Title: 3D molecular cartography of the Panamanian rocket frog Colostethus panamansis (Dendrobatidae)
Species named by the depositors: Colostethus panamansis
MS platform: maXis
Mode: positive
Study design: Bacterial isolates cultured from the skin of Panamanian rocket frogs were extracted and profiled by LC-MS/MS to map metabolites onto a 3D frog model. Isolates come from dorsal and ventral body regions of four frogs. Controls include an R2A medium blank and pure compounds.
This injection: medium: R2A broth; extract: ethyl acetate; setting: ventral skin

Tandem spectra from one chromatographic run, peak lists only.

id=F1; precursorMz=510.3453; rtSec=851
       M/Z   Relative
---------------------
  133.0855          1
  134.0880          1
  144.0752          1
  175.0899          1
  177.1116          2
  188.0997          1
  189.0148          1
  191.0242          1
  209.1889          1
  216.9196          1
  240.1331          1
  251.0268          1
  251.1231          1
  283.1805          1
  283.2757          1
  333.1841          1
  335.1816          1
  377.2144          1
  421.2370          1
  481.2614          1
  508.5482          1
  510.3456        100
//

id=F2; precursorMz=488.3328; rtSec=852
       M/Z   Relative
---------------------
  133.0862          3
  147.0027          2
  158.9639         11
  173.0748          2
  177.1127          3
  177.1654          2
  178.0138          1
  216.1059          2
  216.9218         14
  217.0123          2
  226.9503         16
  232.1307          2
  251.0281          2
  296.1917          1
  352.8957          1
  353.1253          1
  399.2735          1
  429.2863          2
  443.3063          1
  481.2634          4
  486.3413          2
  488.3314        100
//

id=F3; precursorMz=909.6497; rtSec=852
       M/Z   Relative
---------------------
  131.0695          1
  133.0859          1
  158.9620          1
  168.1902          1
  200.9493          1
  208.8857          1
  216.9214          1
  226.9522          5
  258.9335          1
  294.9417          1
  341.3588          1
  352.9036          1
  362.9297          1
  430.9095          1
  468.2383          1
  498.9021          1
  520.7981          1
  522.9574          1
  532.3600          1
  554.0035          1
  568.9592          1
  909.6478        100
//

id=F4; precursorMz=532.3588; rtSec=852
       M/Z   Relative
---------------------
  123.0424          1
  133.0836          1
  144.0769          1
  158.9633          1
  166.0887          1
  177.1123          2
  188.1034          2
  200.9494          1
  211.2488          1
  221.1358          1
  239.1048          1
  273.1413          1
  287.1515          1
  333.1890          1
  377.2165          1
  421.2446          1
  525.2898          2
  529.4791          1
  530.4641          1
  532.3579        100
//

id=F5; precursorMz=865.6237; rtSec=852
       M/Z   Relative
---------------------
  158.9648          3
  177.0928          1
  177.1202          1
  191.0690          1
  200.9523          1
  205.0660          1
  216.0994          1
  216.9238          2
  226.9507          9
  259.2377          1
  279.1153          1
  283.0189          1
  320.9626          1
  332.8476          1
  341.0078          1
  352.8940          1
  354.9660          1
  362.9270          1
  362.9603          1
  377.2505          1
  390.8011          1
  400.8148          1
  410.8641          1
  415.3072          1
  455.2720          1
  488.8730          2
  861.6664          1
  865.6236        100
//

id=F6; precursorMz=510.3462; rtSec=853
       M/Z   Relative
---------------------
  131.0104          1
  133.0854          1
  144.0754          1
  177.1100          1
  188.1041          1
  251.0322          1
  377.2140          1
  419.2123          1
  481.2572          1
  510.3441        100
//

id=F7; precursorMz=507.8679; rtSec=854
       M/Z   Relative
---------------------
  133.0864         43
  144.0772         35
  176.0617         33
  177.1122        100
  188.0979         18
  221.1405         28
  222.1422         19
  232.1288         26
  283.1775         36
  301.1718         16
  375.1976         21
  377.2135         38
  419.2183         20
  437.2387         21
  438.2379         25
  456.9751         17
  463.2610         28
  481.2582         67
//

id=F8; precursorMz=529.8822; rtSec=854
       M/Z   Relative
---------------------
  133.0841         99
  144.0767         63
  166.0902         68
  175.0918         25
  177.1125        100
  188.1030         28
  195.1280         34
  210.1189         23
  221.1363         62
  226.9536         39
  232.1348         25
  239.1488         22
  283.1714         50
  305.1494         24
  331.1680         27
  333.1879         42
  377.2150         52
  421.2426         50
  427.3033         21
  437.2324         20
  481.2605         20
  485.3455         35
  525.2891         91
  527.3908         25
//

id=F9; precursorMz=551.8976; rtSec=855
       M/Z   Relative
---------------------
  133.0849        100
  166.0890         23
  177.1117         61
  188.1057         47
  210.1189         24
  218.9173         28
  221.1367         30
  226.9488         48
  282.2800         25
  283.1736         36
  331.1768         22
  421.2417         56
  471.3300         39
  513.4001         23
  514.3925         23
  525.2806         53
  529.3741         25
//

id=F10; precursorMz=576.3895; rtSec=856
       M/Z   Relative
---------------------
  144.0778          1
  177.1120          1
  311.0156          1
  510.3419          2
  510.8519          1
  576.3831        100
//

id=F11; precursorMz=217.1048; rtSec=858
       M/Z   Relative
---------------------
  116.0510          9
  123.0795          9
  128.0706         12
  134.0092          7
  137.1056          7
  144.0568          9
  149.0814          5
  154.0248          6
  154.0511          6
  162.0598          5
  169.0199          5
  174.1025          5
  176.1176          6
  188.0889          6
  190.0625          9
  200.0673          5
  201.1116          7
  215.1280          9
  217.1025        100
//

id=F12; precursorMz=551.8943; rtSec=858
       M/Z   Relative
---------------------
  111.1160         24
  117.0925         22
  133.0865         99
  134.0930         21
  144.0767         54
  166.0881         40
  176.0993         24
  177.1118        100
  210.1135         21
  232.1316         25
  283.1733         40
  327.1895         26
  333.1879         37
  377.2210         27
  378.2098         27
  403.2675         31
  404.2804         27
  419.2292         46
  421.2448         26
  431.2712         22
  508.2798         21
  525.2803         29
  550.3175         31
//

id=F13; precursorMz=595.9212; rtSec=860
       M/Z   Relative
---------------------
   97.1032         27
  102.0681         17
  133.0826         81
  134.0908         18
  140.0714         17
  144.0748         27
  145.0803         23
  155.1022         19
  166.0894         45
  177.1119         47
  188.1026        100
  197.2274         18
  206.1562         16
  210.1182         22
  221.1364         48
  239.1484         21
  265.1678         17
  310.3094         44
  327.3435         23
  333.1842         20
  375.1943         22
  377.2148         35
  378.2192         21
  382.1674         17
  419.2202         20
  421.2443         31
  544.3932         23
  557.4403         21
//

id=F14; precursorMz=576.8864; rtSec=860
       M/Z   Relative
---------------------
  133.0854          3
  168.0769          3
  177.1110          2
  188.1039          4
  210.1172          1
  265.1613          2
  283.1686          3
  292.7279          2
  313.2804          5
  333.1806          2
  377.2116          3
  378.2188          1
  400.2668          2
  421.2361          4
  459.3077          2
  460.3142          2
  500.0973          2
  576.8853        100
//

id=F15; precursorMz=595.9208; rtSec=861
       M/Z   Relative
---------------------
  102.0682         13
  133.0844        100
  144.0766         48
  166.0900         20
  175.0945         15
  177.1133         98
  207.1278         18
  221.1383         27
  222.1419         15
  239.1493         15
  265.1660         13
  289.1713         20
  310.3098         20
  333.1849         35
  341.3386         21
  351.0468         13
  377.2115         26
  385.2582         13
  386.7322         13
  393.2022         14
  419.2323         25
  421.2368         23
  465.2672         20
  499.3570         18
  523.2816         18
  557.4152         13
  569.3020         18
//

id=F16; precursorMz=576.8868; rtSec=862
       M/Z   Relative
---------------------
  133.0877          7
  144.0779          4
  160.0499          4
  177.1199          6
  178.1497          4
  188.1013          3
  211.1189          3
  247.8755          4
  251.0728          4
  313.2713         13
  375.1958          7
  408.9467          3
  409.1843          4
  419.2234          4
  439.7599          4
  466.2833          4
  475.0229          4
  495.9838          3
  529.3816          5
  531.4105          4
  543.3399          3
  551.3080          3
  552.9813          4
  553.9926          3
  569.3157         10
  570.3098          3
  574.3865          4
  576.8846        100
//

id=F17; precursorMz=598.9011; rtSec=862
       M/Z   Relative
---------------------
  139.0032          3
  177.1095          7
  188.0979          7
  196.9043          3
  203.1025          3
  210.1135          3
  220.9333          3
  227.1754          4
  249.0615          3
  265.1683          4
  283.1703          3
  287.1550          4
  318.7107          3
  371.7144          3
  385.9606          3
  415.2726          3
  427.2956          4
  441.3448          3
  458.7980          3
  485.3506          3
  488.8046          5
  501.4903          3
  527.1585          4
  533.7469          4
  572.4313          4
  595.3845          4
  595.8871          5
  598.8970        100
//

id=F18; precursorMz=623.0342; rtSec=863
       M/Z   Relative
---------------------
  247.9317          5
  269.9432          4
  287.9484          6
  289.9407          8
  291.9388          6
  329.9572          7
  331.9526          5
  333.9469          6
  351.9594          5
  352.9471          4
  353.9556          6
  373.9691          5
  393.9726         23
  411.9763          5
  413.9736         10
  415.9713         17
  455.9866         17
  457.9855          6
  475.9953         15
  477.9887         56
  540.0070         78
  541.0054         11
  558.0158         31
  620.4116         14
  620.9051         11
  623.0298        100
//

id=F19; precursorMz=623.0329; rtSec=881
       M/Z   Relative
---------------------
  204.9734          4
  269.9335          5
  287.9465          4
  289.9425          8
  290.9276          6
  291.9407          5
  309.9506          4
  329.9577          4
  331.9520          9
  333.9537          5
  351.9593          9
  353.9608          4
  373.9653          5
  391.9735          4
  393.9697         20
  395.9622          4
  413.9772          9
  414.9648          4
  415.9706         15
  455.9876         22
  457.9820          5
  475.9929         22
  477.9893         36
  540.0062         88
  541.0101         11
  558.0155         34
  623.0312        100
//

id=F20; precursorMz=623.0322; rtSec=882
       M/Z   Relative
---------------------
  125.9909          6
  247.9341          6
  269.9371          7
  274.9316          6
  287.9482          5
  289.9396          6
  290.9309          6
  291.9394          5
  329.9570          4
  331.9543         15
  333.9458          5
  351.9576          9
  353.9590          7
  393.9682         24
  395.9668          5
  411.9829          5
  413.9778         15
  415.9708         11
  455.9875         25
  457.9810          9
  475.9936         24
  477.9906         38
  478.9874          5
  540.0070         98
  541.0099         11
  558.0139         30
  559.0216          5
  623.0324        100
//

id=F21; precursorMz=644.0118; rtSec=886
       M/Z   Relative
---------------------
  152.9856          5
  166.9770          5
  208.9711          5
  231.0097          6
  339.0161          6
  368.8768          7
  400.8965          6
  410.2020          5
  458.8340          6
  465.3922          6
  497.4087          6
  502.8057          9
  506.1455          6
  507.7734          5
  517.3032          6
  524.4821          6
  524.9125          5
  525.2759          5
  534.8773          5
  537.7417          6
  547.9612          8
  549.2613          7
  567.6946          6
  571.6349          5
  588.3536          7
  600.4711          6
  622.0364         11
  644.0102        100
//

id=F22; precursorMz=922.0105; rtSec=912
       M/Z   Relative
---------------------
  161.0183          5
  209.0814          6
  223.0896          6
  247.9263          5
  341.2740          6
  387.4196          8
  397.7635          7
  473.2260          6
  486.8095          6
  528.8594          6
  566.9404          7
  592.3552          5
  593.6730          7
  622.0267          8
  668.3392          5
  675.8049          6
  677.2527          6
  687.5758          6
  694.0273          5
  705.6553          5
  712.6006          6
  730.9344         11
  734.7718          6
  806.8391          6
  845.7383          6
  856.6824          5
  922.0158        100
//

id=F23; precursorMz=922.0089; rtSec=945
       M/Z   Relative
---------------------
  301.2062          4
  334.9445          5
  515.7162          4
  533.9825          4
  607.9639          6
  622.0226         15
  644.0194          5
  654.0054          4
  750.7456          4
  807.9673          4
  845.6511          6
  849.7852          4
  922.0126        100
//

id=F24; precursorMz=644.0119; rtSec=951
       M/Z   Relative
---------------------
  266.0299          6
  331.8902          5
  341.9615          7
  395.3749          5
  397.7133          6
  451.7434          4
  461.8330          7
  499.1682          5
  499.9938          5
  511.9155          5
  513.9906          4
  521.7527          5
  527.2484          5
  527.8334          5
  540.8268          4
  542.0079          5
  568.7127          5
  582.7144          4
  585.8208          5
  597.6619          4
  600.9976          5
  602.0194         12
  624.0510          5
  644.0157        100
//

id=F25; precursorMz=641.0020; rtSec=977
       M/Z   Relative
---------------------
  199.0454         27
  213.0431         24
  310.9829         18
  343.7346         22
  431.0274         27
  444.0438         19
  455.9886         33
  463.9913         25
  547.7460         21
  553.0627         24
  601.9710         19
  602.0249        100
  602.0858         25
  603.0272         44
  625.8873         18
//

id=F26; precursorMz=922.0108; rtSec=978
       M/Z   Relative
---------------------
  269.1333          5
  305.2427          4
  431.0756          6
  530.2944          5
  622.0215         13
  624.0445          4
  678.9988          5
  811.6326          5
  922.0110        100
//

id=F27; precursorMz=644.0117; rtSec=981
       M/Z   Relative
---------------------
  175.0285          5
  323.8981          5
  385.8691          5
  463.7814          5
  473.2746          5
  498.9208          5
  529.7186          5
  572.6840          5
  573.7620          5
  602.0189         36
  607.2628          5
  644.0161        100
//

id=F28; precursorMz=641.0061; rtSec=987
       M/Z   Relative
---------------------
  209.0085         33
  273.9659         48
  290.9099         42
  308.8521         49
  357.6878         33
  440.8659         39
  449.5071         37
  471.0919         33
  473.8770         32
  496.7576         36
  502.0038         40
  539.9977         35
  583.7871         37
  598.7737         39
  602.0303        100
  603.0190         35
  622.0334         44
//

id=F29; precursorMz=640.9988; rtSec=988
       M/Z   Relative
---------------------
  221.9802         61
  307.9934         65
  383.7116         51
  442.8737         60
  476.7845         86
  513.8469         53
  522.0207         75
  529.1035         52
  538.8787         54
  561.8301         62
  562.0082         49
  586.7971         49
  601.9844         57
  602.0270         72
  603.0375        100
  605.7372         48
  607.6348         63
  618.9606         54
//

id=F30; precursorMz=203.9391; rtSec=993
       M/Z   Relative
---------------------
  103.0729          5
  116.9555          4
  130.9291          4
  143.9544          4
  148.9678          5
  150.9302          5
  160.9163          9
  166.8985          4
  166.9441          6
  167.9175         12
  168.9272         10
  177.9118          9
  183.9352          6
  184.9528         15
  185.0410          5
  185.9197         12
  186.9345          7
  203.9399        100
//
